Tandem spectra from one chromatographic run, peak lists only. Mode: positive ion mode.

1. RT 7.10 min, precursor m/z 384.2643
strong (>30%): 348.2872 343.2212
medium (5-30%): 84.9597 361.2317 349.2900
weak (<5%): 143.0313 349.2385 83.0855 135.1164 111.8605 95.0851 203.1347 82.9454 85.0321 71.0076 93.9385 52.0304 83.8798 51.0687

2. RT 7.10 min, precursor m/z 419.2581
strong (>30%): 355.2160
medium (5-30%): 378.2326 373.2263 337.2082 356.2207
weak (<5%): 396.2423 379.2354 369.2307 338.2062 374.2295

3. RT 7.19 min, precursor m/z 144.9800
strong (>30%): 121.9661
medium (5-30%): 62.9295 103.9555 144.9821
weak (<5%): 131.9617 135.9818 122.9698

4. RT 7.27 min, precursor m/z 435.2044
strong (>30%): 371.1881 353.1761 394.2048
medium (5-30%): 412.1911 351.1625 369.1730 372.1892
weak (<5%): 354.1796 395.1622 72.9374 335.1895 265.7056 99.0725

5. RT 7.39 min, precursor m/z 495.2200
strong (>30%): 164.9845 202.9997 459.2409 221.0103 403.2155 188.0004
medium (5-30%): 146.9741 184.0741 329.1767 238.9756 104.1064 472.2453 460.2499 404.2182 278.9581 160.8280

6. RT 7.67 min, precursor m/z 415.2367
strong (>30%): 376.3185 377.3218
medium (5-30%): 313.2044 378.3248 331.2152
weak (<5%): 336.2203 295.1934 415.2353 119.0854 379.3290 369.2314 314.2075 354.2317

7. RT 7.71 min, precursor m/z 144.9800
strong (>30%): 121.9661
medium (5-30%): 62.9295 103.9556 144.9822
weak (<5%): 131.9617 135.9818 122.9698

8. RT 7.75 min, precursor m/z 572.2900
strong (>30%): 531.2609
medium (5-30%): 532.2623 170.1178 313.2035
weak (<5%): 87.0551 447.1190 256.7783 394.1178 405.6794 111.0441 460.4536 489.5602 216.7942 85.0517 155.9675 59.0494 179.1279

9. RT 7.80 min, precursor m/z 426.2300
strong (>30%): 329.1771 146.9739 347.1879
medium (5-30%): 352.1935 311.1664 309.1500 385.2056 330.1805 307.1339 327.1624 370.2033 164.9845 384.1666 169.9905 72.9374 350.1777 343.1929 393.2185 95.0855
weak (<5%): 55.9349 426.2305 353.1975 90.9477 128.9635 57.0702 385.1670 337.1809 348.1911

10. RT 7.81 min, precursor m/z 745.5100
strong (>30%): 313.2039 415.2367 331.2148
medium (5-30%): 369.2311 295.1945 336.2202 387.2409 603.5247 730.7332
weak (<5%): 95.0857 607.4622 136.0279 314.2083 111.1159 83.0855 180.8672 84.0410 59.0497 67.0545

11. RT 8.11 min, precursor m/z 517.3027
strong (>30%): 205.0382 415.2729 341.2367 471.2993 187.0279 131.0015 149.0121
medium (5-30%): 223.0487 246.0658 112.9907 228.0533 323.2279 437.5091 456.2912 238.0148 136.9787

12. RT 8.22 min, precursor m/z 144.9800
strong (>30%): 121.9661
medium (5-30%): 62.9294 103.9555 144.9820
weak (<5%): 131.9616 135.9818 122.9698 80.9394

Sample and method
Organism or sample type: Mus musculus
Mass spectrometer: Q Exactive
Preparation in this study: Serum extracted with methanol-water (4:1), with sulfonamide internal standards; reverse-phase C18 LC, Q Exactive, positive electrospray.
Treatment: control (no sleep deprivation)
Extract: methanol-water (4:1)
Method: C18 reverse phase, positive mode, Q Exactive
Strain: C57BL/6N
Health: healthy
Material: serum
Title: ONR Primary - plasma
Tags: sleep, GNPS, plasma, metabolomics
Repository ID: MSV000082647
